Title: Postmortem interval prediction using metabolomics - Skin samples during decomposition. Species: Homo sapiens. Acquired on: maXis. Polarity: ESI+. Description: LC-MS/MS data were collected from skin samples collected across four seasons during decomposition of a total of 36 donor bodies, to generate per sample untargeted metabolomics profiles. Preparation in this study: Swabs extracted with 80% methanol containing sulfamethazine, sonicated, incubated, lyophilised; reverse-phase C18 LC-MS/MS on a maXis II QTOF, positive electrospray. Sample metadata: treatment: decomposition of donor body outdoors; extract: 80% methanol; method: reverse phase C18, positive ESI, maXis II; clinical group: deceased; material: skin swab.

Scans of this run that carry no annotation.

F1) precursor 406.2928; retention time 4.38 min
peak_list = {
    137.0410: 93,
    213.1463: 77,
    214.1533: 31,
    253.1725: 84,
    274.2144: 118,
    275.2089: 33,
    277.2131: 36,
    291.1952: 37,
    292.2001: 50,
    292.2273: 75,
    295.2195: 44,
    315.1789: 37,
    315.2019: 36,
    387.2402: 88,
    388.2705: 106,
    389.2909: 42,
    404.2923: 51,
    406.2920: 999
}

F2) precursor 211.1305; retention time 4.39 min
peak_list = {
    81.0334: 44,
    91.0536: 56,
    93.0752: 28,
    95.0480: 58,
    95.0770: 41,
    101.0598: 29,
    105.0320: 157,
    111.0766: 58,
    119.0887: 31,
    131.0870: 36,
    149.0564: 321,
    150.0676: 58,
    157.1046: 34,
    175.1127: 127,
    193.1166: 509,
    194.1222: 138,
    195.1333: 29,
    211.1294: 999
}

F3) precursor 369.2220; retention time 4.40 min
peak_list = {
    125.0936: 109,
    137.0945: 119,
    165.1271: 119,
    195.0946: 135,
    213.1509: 155,
    259.2036: 167,
    277.2126: 413,
    281.1351: 460,
    293.2064: 140,
    333.2081: 133,
    351.2437: 281,
    352.2133: 122,
    352.2490: 157,
    353.2554: 259,
    367.1443: 254,
    367.1974: 987,
    367.2846: 186,
    369.2248: 999
}

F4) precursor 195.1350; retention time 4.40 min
peak_list = {
    93.0719: 153,
    109.0533: 141,
    125.0709: 147,
    133.0950: 190,
    135.0958: 132,
    135.1107: 92,
    149.1021: 153,
    149.1322: 487,
    169.1203: 248,
    176.1418: 109,
    178.1185: 153,
    179.0700: 150,
    179.1018: 150,
    195.1336: 999
}

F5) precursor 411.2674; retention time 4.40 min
peak_list = {
    172.1297: 106,
    198.1849: 59,
    210.1805: 80,
    226.1820: 169,
    228.1909: 265,
    240.1994: 56,
    247.0851: 64,
    277.1994: 66,
    293.2115: 147,
    294.2512: 49,
    295.2106: 52,
    392.2285: 62,
    394.2248: 107,
    394.2941: 53,
    395.3028: 59,
    409.2519: 324,
    409.3059: 161,
    411.2673: 999
}

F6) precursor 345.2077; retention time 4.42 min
peak_list = {
    99.0783: 287,
    109.0639: 295,
    139.1094: 322,
    163.0712: 961,
    172.1319: 279,
    173.1190: 402,
    189.1114: 362,
    193.1169: 330,
    195.1379: 319,
    211.1294: 999,
    291.1855: 359,
    293.2081: 425,
    311.2142: 662,
    325.1953: 277,
    327.1909: 813,
    328.1937: 343,
    343.2255: 350,
    345.2050: 586
}

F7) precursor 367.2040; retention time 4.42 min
peak_list = {
    207.0991: 110,
    211.1000: 73,
    275.2021: 69,
    281.1258: 73,
    293.1311: 270,
    302.1862: 78,
    329.2047: 76,
    347.2146: 125,
    348.2174: 154,
    350.2321: 61,
    351.2077: 103,
    351.2486: 120,
    365.0659: 82,
    365.1299: 999,
    365.1883: 178,
    365.2171: 208,
    365.2778: 401,
    367.2078: 885
}

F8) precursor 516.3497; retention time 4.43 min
peak_list = {
    142.1159: 71,
    172.1304: 104,
    204.1597: 174,
    211.1318: 146,
    212.1275: 105,
    230.1338: 113,
    261.0994: 89,
    277.1302: 77,
    293.2077: 166,
    294.2101: 64,
    295.2233: 75,
    308.2541: 147,
    358.2576: 63,
    496.3586: 71,
    497.3640: 96,
    514.2837: 125,
    514.3666: 602,
    516.3550: 999
}

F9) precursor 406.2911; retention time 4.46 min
peak_list = {
    107.0716: 20,
    142.1143: 20,
    176.1398: 27,
    184.1681: 34,
    209.1500: 20,
    232.1650: 20,
    246.2189: 44,
    274.2144: 156,
    275.2176: 20,
    291.1987: 23,
    292.2199: 56,
    387.2231: 22,
    387.2733: 25,
    388.2807: 166,
    389.2888: 22,
    390.2762: 21,
    404.2953: 74,
    406.2913: 999
}

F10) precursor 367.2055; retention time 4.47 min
peak_list = {
    177.1277: 61,
    180.9887: 63,
    182.1155: 85,
    195.0916: 94,
    221.1080: 167,
    277.2120: 120,
    279.1220: 249,
    291.2047: 74,
    293.1366: 166,
    331.2415: 68,
    333.1845: 71,
    349.2090: 62,
    350.2295: 142,
    351.2491: 148,
    365.1347: 789,
    365.1974: 409,
    365.2827: 73,
    367.2088: 999
}

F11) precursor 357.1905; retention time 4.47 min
peak_list = {
    99.0788: 429,
    121.0934: 341,
    171.1888: 239,
    174.1335: 208,
    175.0998: 248,
    184.1255: 216,
    189.1122: 999,
    241.1154: 239,
    293.1984: 239,
    295.2210: 281,
    321.2115: 266,
    337.2006: 868,
    338.1847: 289,
    339.1902: 408,
    339.2150: 273,
    355.2057: 422,
    355.2337: 283,
    355.2817: 256
}

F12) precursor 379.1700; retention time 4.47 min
peak_list = {
    95.0660: 185,
    171.0547: 188,
    172.1326: 503,
    173.1169: 257,
    207.0655: 223,
    209.0972: 183,
    211.0623: 204,
    215.0627: 225,
    217.1543: 197,
    259.1762: 202,
    277.2152: 264,
    281.1848: 183,
    322.1040: 181,
    335.1840: 199,
    343.2054: 234,
    361.2050: 410,
    377.1980: 999,
    377.2716: 246
}

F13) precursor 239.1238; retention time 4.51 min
peak_list = {
    95.0851: 67,
    99.0785: 69,
    106.0330: 70,
    109.0234: 56,
    110.0151: 55,
    117.0861: 96,
    147.1241: 75,
    163.0697: 999,
    163.1261: 60,
    164.0749: 250,
    175.1155: 153,
    175.1410: 44,
    179.1366: 45,
    183.0375: 46,
    184.1675: 58,
    217.0323: 44,
    219.1472: 47,
    223.1333: 48
}

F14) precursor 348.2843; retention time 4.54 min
peak_list = {
    113.0977: 31,
    153.0918: 20,
    173.1214: 25,
    195.1393: 21,
    208.1393: 27,
    246.2090: 30,
    248.1539: 20,
    274.2145: 133,
    275.1885: 31,
    275.2168: 53,
    276.2050: 20,
    292.1817: 23,
    292.2277: 158,
    293.2133: 59,
    294.2166: 20,
    331.1783: 21,
    346.2547: 27,
    348.2863: 999
}

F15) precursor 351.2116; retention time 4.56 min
peak_list = {
    159.1201: 33,
    257.1780: 48,
    259.2035: 44,
    273.1878: 43,
    275.2171: 95,
    277.2096: 42,
    279.1750: 41,
    292.2254: 33,
    293.2274: 80,
    295.2378: 54,
    313.1393: 36,
    317.2010: 44,
    331.2081: 36,
    333.1980: 52,
    335.2210: 54,
    349.1942: 367,
    349.2849: 399,
    351.2121: 999
}

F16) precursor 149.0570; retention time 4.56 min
peak_list = {
    93.0406: 43,
    105.0325: 309,
    105.0715: 68,
    106.0352: 53,
    149.0556: 999
}

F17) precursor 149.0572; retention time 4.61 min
peak_list = {
    105.0292: 117,
    149.0606: 999
}

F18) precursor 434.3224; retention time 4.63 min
peak_list = {
    171.1228: 21,
    227.1260: 31,
    229.1406: 33,
    235.1624: 23,
    258.1551: 21,
    267.2015: 20,
    293.2168: 25,
    296.2304: 33,
    318.2255: 24,
    332.2669: 21,
    335.2207: 23,
    398.3096: 28,
    415.2258: 22,
    416.2523: 28,
    416.3108: 119,
    417.3171: 41,
    432.2891: 79,
    434.3227: 999
}

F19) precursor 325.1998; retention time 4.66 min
peak_list = {
    109.1012: 288,
    111.0781: 297,
    131.0875: 270,
    175.0847: 234,
    179.0902: 305,
    208.1268: 236,
    209.1146: 273,
    219.1684: 236,
    262.1915: 344,
    289.1768: 407,
    291.1946: 762,
    305.2297: 882,
    306.1897: 246,
    306.2183: 482,
    307.1944: 931,
    309.2018: 617,
    323.1887: 317,
    323.2287: 999
}

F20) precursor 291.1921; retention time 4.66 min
peak_list = {
    95.0494: 245,
    95.0859: 218,
    107.0631: 144,
    147.0807: 150,
    151.1154: 193,
    159.1098: 150,
    171.1127: 151,
    175.1059: 164,
    177.1219: 362,
    195.1076: 162,
    227.1804: 144,
    235.2053: 170,
    257.1861: 173,
    273.1650: 151,
    273.1791: 195,
    275.2013: 597,
    289.1715: 188,
    291.1887: 999
}

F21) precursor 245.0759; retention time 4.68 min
peak_list = {
    101.0684: 349,
    109.1000: 386,
    114.0538: 361,
    137.0983: 435,
    146.1144: 919,
    147.1206: 264,
    189.1596: 214,
    192.9699: 221,
    198.2082: 300,
    208.0094: 221,
    211.1331: 294,
    226.1851: 515,
    226.2143: 999,
    227.1304: 325,
    227.1812: 368,
    229.1189: 282,
    231.0839: 276,
    243.2175: 300
}

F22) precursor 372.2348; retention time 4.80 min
peak_list = {
    167.0997: 115,
    168.1290: 167,
    169.1434: 134,
    184.2039: 333,
    186.1459: 999,
    200.1954: 109,
    202.1540: 124,
    213.1382: 123,
    274.1716: 116,
    293.2010: 210,
    295.2161: 156,
    352.2623: 113,
    353.2497: 117,
    370.2097: 167,
    370.2544: 392,
    370.3021: 309,
    370.3357: 314,
    372.2328: 615
}

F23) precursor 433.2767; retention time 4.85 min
peak_list = {
    83.0835: 72,
    121.0313: 48,
    123.1092: 48,
    137.0439: 426,
    139.0482: 114,
    156.1077: 77,
    173.0844: 53,
    181.1178: 49,
    190.1361: 61,
    229.1403: 50,
    278.1701: 121,
    311.2263: 52,
    332.2119: 62,
    413.2538: 51,
    415.2208: 71,
    415.2648: 82,
    431.1983: 68,
    433.2776: 999
}

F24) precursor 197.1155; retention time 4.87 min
peak_list = {
    81.0284: 65,
    91.0519: 179,
    97.0656: 132,
    105.0685: 114,
    107.0810: 116,
    112.9818: 46,
    113.0880: 121,
    137.1207: 54,
    151.1106: 97,
    157.0151: 82,
    161.1038: 170,
    161.1323: 165,
    179.0768: 121,
    179.1032: 126,
    179.1468: 88,
    181.1611: 72,
    197.1142: 999
}

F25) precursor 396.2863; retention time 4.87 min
peak_list = {
    91.0554: 159,
    105.0677: 193,
    139.1100: 175,
    171.0383: 164,
    211.1310: 173,
    225.1419: 177,
    242.1131: 193,
    251.1939: 166,
    290.2093: 259,
    293.2113: 210,
    295.2187: 217,
    299.1619: 166,
    311.1785: 188,
    311.2129: 436,
    376.2940: 175,
    394.2236: 999,
    394.2604: 317,
    394.3351: 288
}

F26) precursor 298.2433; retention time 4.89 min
peak_list = {
    93.0684: 61,
    95.0854: 101,
    107.0858: 42,
    109.1005: 94,
    113.0943: 44,
    121.0989: 77,
    127.1097: 133,
    135.1114: 77,
    149.1300: 78,
    163.1098: 41,
    195.1374: 47,
    233.2244: 106,
    243.2069: 73,
    261.2182: 306,
    262.2232: 52,
    279.2296: 999,
    280.2339: 230,
    298.2416: 84
}

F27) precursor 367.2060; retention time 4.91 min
peak_list = {
    135.0203: 115,
    154.1172: 116,
    195.0957: 162,
    229.1311: 345,
    249.1054: 196,
    252.1263: 117,
    252.1618: 121,
    267.1150: 120,
    277.2177: 289,
    349.2028: 159,
    350.2264: 224,
    351.2343: 127,
    351.2549: 147,
    365.1338: 999,
    365.1928: 251,
    365.2289: 400,
    365.3099: 274,
    367.2045: 490
}

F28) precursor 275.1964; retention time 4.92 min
peak_list = {
    105.0666: 65,
    119.0856: 117,
    121.0634: 68,
    133.1003: 84,
    159.1119: 106,
    161.0929: 100,
    163.1460: 68,
    165.0861: 57,
    171.1144: 57,
    173.0949: 73,
    173.1262: 65,
    175.1434: 66,
    177.1224: 134,
    201.1118: 55,
    201.1345: 77,
    229.1917: 59,
    258.1829: 63,
    275.1978: 999
}

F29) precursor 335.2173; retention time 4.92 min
peak_list = {
    81.0699: 39,
    121.0968: 32,
    127.0854: 34,
    133.1013: 32,
    149.0201: 39,
    163.0794: 36,
    177.0863: 32,
    242.2116: 33,
    279.2250: 37,
    280.2318: 52,
    301.2212: 40,
    315.1550: 41,
    315.1953: 38,
    317.2052: 59,
    318.2101: 40,
    319.2351: 32,
    333.1984: 999,
    335.2153: 597
}

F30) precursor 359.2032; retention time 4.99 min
peak_list = {
    121.1004: 196,
    125.0896: 364,
    153.0887: 356,
    163.0718: 999,
    181.1187: 208,
    189.0850: 196,
    189.1138: 957,
    201.1439: 209,
    259.2038: 223,
    277.2144: 289,
    279.2030: 179,
    279.2307: 315,
    295.2292: 385,
    321.2395: 211,
    341.1876: 985,
    342.1998: 548,
    357.2372: 185,
    357.2710: 213
}

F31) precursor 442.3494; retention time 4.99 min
peak_list = {
    130.1231: 137,
    179.1393: 93,
    201.1583: 107,
    206.1176: 103,
    261.2109: 90,
    272.1704: 102,
    277.1982: 103,
    278.2171: 222,
    293.1985: 169,
    296.2190: 108,
    314.2379: 107,
    406.3196: 135,
    422.3624: 201,
    424.3085: 88,
    440.2332: 170,
    440.2604: 96,
    440.3549: 312,
    442.3451: 999
}

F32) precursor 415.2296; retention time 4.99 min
peak_list = {
    83.0882: 535,
    118.0848: 788,
    125.0908: 811,
    171.1027: 541,
    172.1359: 523,
    173.1091: 993,
    179.1029: 488,
    181.0724: 494,
    189.0922: 523,
    198.1490: 682,
    201.1456: 500,
    209.1200: 999,
    227.1271: 576,
    229.1405: 600,
    243.1799: 535,
    277.2220: 652,
    396.3032: 488,
    413.3078: 747
}

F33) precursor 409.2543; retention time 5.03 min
peak_list = {
    98.0598: 98,
    130.1205: 76,
    137.0940: 54,
    219.1632: 69,
    273.1806: 66,
    281.1300: 65,
    293.2086: 67,
    309.1718: 61,
    331.1935: 62,
    335.1833: 56,
    344.2156: 68,
    372.2177: 90,
    389.3081: 65,
    390.2373: 59,
    407.2377: 467,
    407.2886: 132,
    407.3246: 66,
    409.2492: 999
}

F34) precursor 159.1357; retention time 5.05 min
peak_list = {
    87.0406: 24,
    89.0559: 143,
    90.0573: 23,
    97.0638: 25,
    101.0339: 29,
    101.1034: 8,
    102.0772: 12,
    103.0727: 130,
    104.0774: 28,
    105.0010: 46,
    107.0726: 28,
    111.0830: 25,
    131.0497: 19,
    131.0883: 27,
    139.1019: 25,
    141.0873: 30,
    159.1352: 999
}

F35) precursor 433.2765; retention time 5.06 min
peak_list = {
    109.0974: 87,
    111.0729: 86,
    137.0103: 92,
    137.0462: 469,
    181.1124: 85,
    249.1509: 101,
    259.1454: 92,
    356.2609: 86,
    413.2445: 85,
    415.2838: 87,
    415.3266: 88,
    417.2771: 218,
    418.2198: 106,
    418.2811: 125,
    431.2079: 109,
    431.2589: 105,
    431.3006: 158,
    433.2798: 999
}

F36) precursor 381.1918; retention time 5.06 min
peak_list = {
    91.0534: 47,
    107.0517: 54,
    170.1560: 51,
    189.1251: 50,
    198.2126: 127,
    207.1314: 53,
    210.1470: 52,
    225.1743: 48,
    247.1331: 58,
    319.2314: 58,
    347.2124: 48,
    363.2411: 64,
    364.2414: 47,
    379.2113: 206,
    379.2357: 142,
    379.3068: 83,
    379.3300: 55,
    381.1880: 999
}

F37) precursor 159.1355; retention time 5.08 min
peak_list = {
    89.0591: 108,
    89.1250: 46,
    101.0596: 106,
    103.0459: 152,
    103.0774: 273,
    159.1361: 999
}

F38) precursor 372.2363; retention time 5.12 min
peak_list = {
    95.0845: 76,
    157.0895: 65,
    168.1358: 281,
    181.1187: 95,
    186.1479: 757,
    187.1425: 121,
    220.1317: 95,
    256.1594: 193,
    257.1326: 64,
    277.2047: 130,
    278.2130: 63,
    293.2150: 125,
    295.2331: 70,
    334.2431: 67,
    335.2038: 65,
    355.2540: 59,
    370.2595: 173,
    372.2352: 999
}

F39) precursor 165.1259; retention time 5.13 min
peak_list = {
    92.0538: 72,
    95.0800: 98,
    105.0662: 62,
    107.0803: 64,
    121.0920: 16,
    123.1205: 96,
    124.0562: 77,
    137.1395: 20,
    147.1122: 75,
    165.1243: 999
}

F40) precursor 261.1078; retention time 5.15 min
peak_list = {
    95.0803: 28,
    149.0948: 21,
    161.0912: 36,
    163.1502: 29,
    165.0821: 26,
    186.1423: 23,
    191.1367: 24,
    199.1087: 22,
    199.1469: 28,
    234.1856: 92,
    241.2373: 24,
    243.1657: 23,
    243.2027: 40,
    244.2088: 29,
    245.2164: 22,
    247.0462: 28,
    251.1172: 23,
    261.1058: 999
}

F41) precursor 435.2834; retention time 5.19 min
peak_list = {
    119.0836: 14,
    121.0375: 83,
    137.0459: 15,
    139.0487: 30,
    171.0961: 15,
    189.1149: 21,
    277.2209: 18,
    279.2222: 16,
    291.2358: 14,
    293.2043: 14,
    399.2553: 14,
    417.1662: 15,
    417.1866: 15,
    417.2735: 251,
    418.2770: 65,
    433.2918: 42,
    433.3503: 35,
    435.2810: 999
}

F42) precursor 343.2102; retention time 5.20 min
peak_list = {
    95.0818: 142,
    105.0304: 378,
    121.0970: 118,
    127.0777: 112,
    137.0868: 256,
    155.0957: 148,
    155.1094: 169,
    163.0719: 999,
    173.1122: 118,
    183.0996: 138,
    189.1037: 185,
    201.1087: 477,
    209.1203: 186,
    227.1317: 156,
    279.2332: 153,
    324.2458: 169,
    325.2515: 108,
    341.1969: 116
}

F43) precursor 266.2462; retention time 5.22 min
peak_list = {
    95.0828: 201,
    100.0378: 62,
    103.0535: 73,
    109.1003: 160,
    113.0919: 83,
    127.1161: 52,
    149.0816: 66,
    152.1515: 54,
    177.0703: 56,
    183.1332: 71,
    184.1746: 52,
    189.0963: 57,
    201.1664: 58,
    210.1825: 62,
    219.1716: 51,
    247.2424: 65,
    249.1851: 93,
    266.2493: 999
}

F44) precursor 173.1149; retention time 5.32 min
peak_list = {
    91.0481: 76,
    93.0564: 28,
    109.1007: 586,
    109.1315: 18,
    110.1044: 76,
    111.9558: 86,
    121.0613: 119,
    129.0631: 76,
    131.0732: 80,
    139.1056: 65,
    155.0690: 89,
    155.0995: 474,
    173.1151: 999
}

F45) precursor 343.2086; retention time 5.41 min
peak_list = {
    105.0343: 179,
    107.0814: 191,
    109.1006: 244,
    125.0940: 881,
    133.0892: 87,
    149.0550: 116,
    151.1118: 269,
    155.1037: 243,
    163.0720: 224,
    169.1188: 269,
    173.1142: 999,
    174.1052: 90,
    201.1096: 160,
    215.1235: 658,
    325.2102: 191,
    325.2313: 213,
    326.1967: 113,
    327.2488: 91
}

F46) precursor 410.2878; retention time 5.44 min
peak_list = {
    87.0413: 347,
    100.0419: 355,
    102.0564: 384,
    121.0877: 347,
    130.0481: 553,
    148.0583: 867,
    181.1036: 363,
    189.1108: 528,
    205.1188: 367,
    207.1419: 359,
    227.1316: 367,
    293.1976: 590,
    295.2288: 483,
    391.2506: 467,
    392.2842: 834,
    393.2705: 405,
    408.2747: 999,
    410.2843: 896
}

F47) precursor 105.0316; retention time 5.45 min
peak_list = {
    78.0357: 67,
    105.0320: 999
}

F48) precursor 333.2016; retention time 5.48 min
peak_list = {
    97.0975: 41,
    105.0343: 63,
    149.0565: 539,
    150.0609: 83,
    189.1077: 75,
    241.1888: 17,
    279.2170: 35,
    297.2024: 111,
    298.2110: 48,
    313.2198: 21,
    315.1308: 24,
    316.2095: 17,
    331.1884: 43,
    333.1998: 999
}

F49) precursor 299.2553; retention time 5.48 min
peak_list = {
    84.0414: 261,
    97.0913: 256,
    99.0780: 338,
    102.0509: 463,
    109.0931: 510,
    127.1082: 400,
    135.1143: 261,
    153.0915: 498,
    171.1027: 256,
    185.1125: 291,
    189.1088: 815,
    200.1225: 251,
    261.1700: 307,
    279.2092: 578,
    279.2299: 861,
    281.2418: 419,
    297.2060: 999,
    299.2521: 818
}

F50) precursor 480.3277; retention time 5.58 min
peak_list = {
    111.0797: 38,
    172.1292: 70,
    180.1338: 31,
    284.2166: 136,
    290.2113: 57,
    291.1927: 35,
    293.2069: 32,
    308.2162: 79,
    310.2349: 67,
    326.2324: 44,
    336.2081: 36,
    352.2494: 35,
    354.2241: 35,
    382.2587: 48,
    462.3118: 44,
    464.3371: 33,
    478.3143: 57,
    480.3293: 999
}

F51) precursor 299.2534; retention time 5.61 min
peak_list = {
    95.0858: 209,
    97.0961: 154,
    100.0745: 999,
    105.0657: 132,
    137.1014: 134,
    138.0900: 130,
    171.1299: 137,
    207.1823: 145,
    225.1381: 119,
    233.2182: 128,
    237.1721: 130,
    239.2474: 119,
    240.2348: 119,
    262.2071: 202,
    263.2085: 125,
    279.2024: 312,
    279.2296: 255,
    280.2169: 242
}

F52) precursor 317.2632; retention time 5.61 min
peak_list = {
    105.0307: 144,
    141.1250: 57,
    149.0583: 999,
    150.0291: 31,
    150.0599: 177,
    161.1331: 31,
    213.1705: 32,
    261.0936: 37,
    279.2323: 108,
    280.2312: 50,
    281.2432: 71,
    297.2461: 83
}

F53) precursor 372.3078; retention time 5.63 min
peak_list = {
    85.0268: 68,
    110.1092: 35,
    118.0451: 74,
    155.1069: 43,
    159.1148: 43,
    189.1119: 35,
    213.0851: 46,
    213.1446: 158,
    227.1440: 46,
    231.1603: 39,
    269.1866: 37,
    278.2213: 51,
    279.2341: 88,
    293.2089: 123,
    295.2140: 62,
    352.2504: 71,
    354.2522: 35,
    372.3057: 999
}

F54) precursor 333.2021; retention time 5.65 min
peak_list = {
    95.0835: 35,
    105.0296: 32,
    141.1313: 18,
    149.0576: 242,
    150.0582: 26,
    169.1472: 14,
    173.1138: 20,
    233.2254: 17,
    279.2040: 20,
    279.2314: 61,
    280.2356: 22,
    297.2167: 12,
    297.2458: 28,
    313.2170: 35,
    315.1859: 29,
    331.1842: 28,
    331.2299: 42,
    333.2001: 999
}

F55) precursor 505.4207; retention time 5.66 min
peak_list = {
    163.0736: 127,
    163.1118: 112,
    164.0709: 99,
    177.1200: 101,
    195.1240: 110,
    208.1267: 104,
    277.2179: 208,
    279.2065: 103,
    293.2067: 152,
    294.2154: 121,
    317.2047: 145,
    317.2460: 141,
    469.2742: 111,
    488.3048: 108,
    488.3431: 104,
    503.2719: 220,
    503.3104: 205,
    505.4278: 999
}

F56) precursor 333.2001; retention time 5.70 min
peak_list = {
    91.0422: 28,
    105.0348: 53,
    125.0888: 47,
    149.0578: 668,
    150.0622: 88,
    171.0976: 38,
    185.1141: 28,
    213.1636: 28,
    259.2042: 31,
    261.2200: 53,
    278.2051: 31,
    279.2303: 197,
    280.2241: 37,
    297.2429: 97,
    298.2375: 49,
    315.1244: 47,
    317.2037: 33,
    333.1995: 999
}

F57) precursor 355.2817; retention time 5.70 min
peak_list = {
    95.0844: 776,
    97.0991: 280,
    99.0799: 328,
    109.1000: 456,
    121.0986: 263,
    133.1018: 405,
    137.1303: 374,
    147.1204: 241,
    149.0927: 303,
    185.1260: 246,
    245.2269: 962,
    246.2183: 249,
    263.2360: 798,
    264.2315: 396,
    317.1782: 280,
    337.2652: 999,
    339.2421: 283,
    355.2784: 889
}

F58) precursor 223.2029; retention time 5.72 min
peak_list = {
    85.0599: 18,
    95.0808: 55,
    109.0956: 33,
    111.1139: 19,
    113.0892: 19,
    114.1024: 18,
    121.1010: 28,
    125.0941: 57,
    126.0785: 19,
    141.1247: 110,
    151.1476: 17,
    153.1232: 23,
    165.1581: 17,
    166.0434: 21,
    187.1477: 21,
    197.1835: 21,
    205.1879: 34,
    223.2025: 999
}

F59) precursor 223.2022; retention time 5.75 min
peak_list = {
    125.0766: 151,
    125.0940: 309,
    141.1304: 132,
    155.1358: 193,
    184.1266: 100,
    216.0421: 137,
    223.2023: 999
}

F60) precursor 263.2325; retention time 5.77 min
peak_list = {
    81.0722: 56,
    83.0455: 72,
    95.0814: 40,
    97.0623: 54,
    109.0987: 134,
    147.1107: 70,
    149.1219: 122,
    151.1474: 45,
    163.1477: 126,
    165.1521: 43,
    175.1405: 52,
    179.1733: 43,
    189.1612: 70,
    190.1616: 48,
    244.1360: 48,
    245.2279: 200,
    246.2236: 65,
    263.2327: 999
}

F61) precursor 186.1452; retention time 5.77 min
peak_list = {
    93.0720: 158,
    123.1178: 105,
    128.0665: 86,
    129.0770: 81,
    133.0974: 75,
    158.1498: 81,
    159.1045: 93,
    169.0801: 87,
    169.1216: 230,
    170.0318: 60,
    186.1456: 999
}

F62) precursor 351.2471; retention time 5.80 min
peak_list = {
    144.1392: 154,
    157.1202: 168,
    168.9885: 157,
    173.0732: 182,
    179.1158: 178,
    179.1364: 140,
    195.1027: 325,
    211.0982: 182,
    211.1656: 140,
    223.0887: 218,
    245.1200: 164,
    275.1898: 220,
    305.2372: 267,
    331.2203: 257,
    349.2041: 201,
    349.2869: 482,
    349.3312: 182,
    351.2516: 999
}

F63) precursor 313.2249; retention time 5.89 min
peak_list = {
    95.0834: 111,
    139.0731: 81,
    141.1273: 114,
    149.0259: 83,
    149.0572: 999,
    167.1041: 92,
    195.1281: 69,
    197.1478: 71,
    235.2003: 80,
    275.1992: 119,
    277.2115: 173,
    279.1852: 110,
    279.2279: 425,
    280.2361: 57,
    293.1986: 132,
    294.2093: 102,
    295.2215: 294,
    296.2243: 94
}

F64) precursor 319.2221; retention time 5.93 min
peak_list = {
    100.0839: 41,
    111.0318: 55,
    132.0850: 40,
    145.0765: 42,
    147.1052: 45,
    151.1244: 52,
    161.1070: 44,
    176.1442: 40,
    204.1389: 44,
    225.1189: 54,
    257.1921: 41,
    278.2229: 41,
    301.2166: 128,
    302.2019: 40,
    315.8029: 55,
    317.0779: 59,
    317.2082: 157,
    319.2222: 999
}

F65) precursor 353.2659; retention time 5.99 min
peak_list = {
    95.0771: 41,
    107.0850: 49,
    109.0965: 37,
    141.1266: 58,
    169.1558: 109,
    177.1232: 50,
    183.1361: 287,
    245.2314: 38,
    251.2294: 162,
    261.2138: 44,
    263.2358: 68,
    275.1932: 37,
    277.2079: 61,
    279.2287: 126,
    337.2701: 39,
    351.2065: 69,
    351.2540: 69,
    353.2651: 999
}

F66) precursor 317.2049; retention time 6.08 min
peak_list = {
    98.0673: 17,
    99.0749: 22,
    105.0154: 16,
    123.0847: 15,
    148.0606: 16,
    149.0568: 172,
    150.0415: 23,
    150.0592: 30,
    151.1161: 19,
    185.1237: 18,
    189.0653: 16,
    195.1319: 14,
    205.1343: 20,
    210.1381: 24,
    297.2219: 35,
    302.3643: 17,
    315.2827: 22,
    317.2038: 999
}

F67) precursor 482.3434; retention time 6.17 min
peak_list = {
    172.1203: 109,
    177.1130: 138,
    211.1252: 89,
    275.1922: 96,
    277.2121: 112,
    292.1869: 105,
    292.2281: 154,
    293.2176: 208,
    295.2092: 99,
    295.2325: 91,
    308.2220: 141,
    309.1902: 112,
    310.2359: 999,
    464.3224: 113,
    467.3200: 95,
    480.2651: 94,
    480.3301: 374,
    482.3450: 838
}

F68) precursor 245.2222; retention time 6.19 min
peak_list = {
    93.0703: 87,
    96.0877: 70,
    97.0974: 81,
    107.0764: 91,
    119.0825: 122,
    120.0905: 75,
    121.1026: 65,
    133.0946: 75,
    135.1069: 150,
    137.1320: 104,
    149.1321: 62,
    151.1365: 56,
    162.1275: 95,
    163.1340: 76,
    175.1428: 134,
    176.1469: 97,
    189.1644: 134,
    245.2205: 999
}

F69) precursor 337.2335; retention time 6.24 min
peak_list = {
    93.0648: 79,
    95.0827: 151,
    109.0803: 63,
    161.1325: 77,
    177.1665: 63,
    220.1659: 225,
    221.1121: 999,
    222.1147: 131,
    261.2155: 184,
    263.2331: 317,
    279.2218: 90,
    296.2587: 74,
    318.2419: 75,
    319.2170: 105,
    321.2263: 67,
    335.1898: 69,
    335.2383: 57,
    337.2306: 971
}

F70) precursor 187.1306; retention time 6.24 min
peak_list = {
    81.0703: 44,
    85.0564: 38,
    86.0657: 32,
    93.0620: 41,
    107.0684: 42,
    123.1123: 141,
    124.1159: 31,
    133.1024: 51,
    134.0877: 54,
    140.1048: 36,
    151.0729: 44,
    151.0943: 43,
    151.1086: 42,
    169.0963: 42,
    169.1182: 281,
    169.1451: 27,
    170.1186: 42,
    187.1287: 999
}

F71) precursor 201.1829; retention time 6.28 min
peak_list = {
    83.0429: 539,
    89.0637: 956,
    103.0751: 877,
    108.0473: 388,
    145.1115: 489,
    157.1074: 187,
    173.1135: 345,
    183.1436: 201,
    201.1801: 999
}

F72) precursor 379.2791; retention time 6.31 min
peak_list = {
    97.0873: 87,
    102.0546: 140,
    109.0601: 94,
    168.1213: 87,
    189.1101: 78,
    198.1109: 83,
    220.1275: 94,
    261.1047: 214,
    262.1152: 99,
    279.2273: 115,
    287.1378: 81,
    297.2387: 117,
    332.3818: 84,
    333.2224: 87,
    363.2864: 94,
    377.2170: 172,
    377.2543: 114,
    379.2802: 999
}

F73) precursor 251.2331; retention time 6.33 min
peak_list = {
    93.0667: 62,
    95.0854: 24,
    109.0996: 26,
    123.1148: 31,
    125.0845: 29,
    127.1101: 128,
    147.1128: 37,
    155.0754: 28,
    155.1354: 124,
    161.1336: 24,
    169.1599: 75,
    209.1754: 34,
    217.1752: 33,
    229.0711: 51,
    233.2205: 58,
    234.2006: 31,
    247.0822: 54,
    251.2352: 999
}

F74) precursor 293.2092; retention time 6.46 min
peak_list = {
    83.0791: 21,
    95.0480: 61,
    109.0990: 21,
    131.0729: 25,
    137.0952: 27,
    151.1106: 108,
    161.1311: 28,
    163.0934: 22,
    163.1082: 43,
    177.1281: 67,
    179.1411: 26,
    223.1313: 125,
    247.1966: 21,
    275.1926: 87,
    277.1726: 22,
    277.2080: 125,
    291.1847: 23,
    293.2074: 999
}
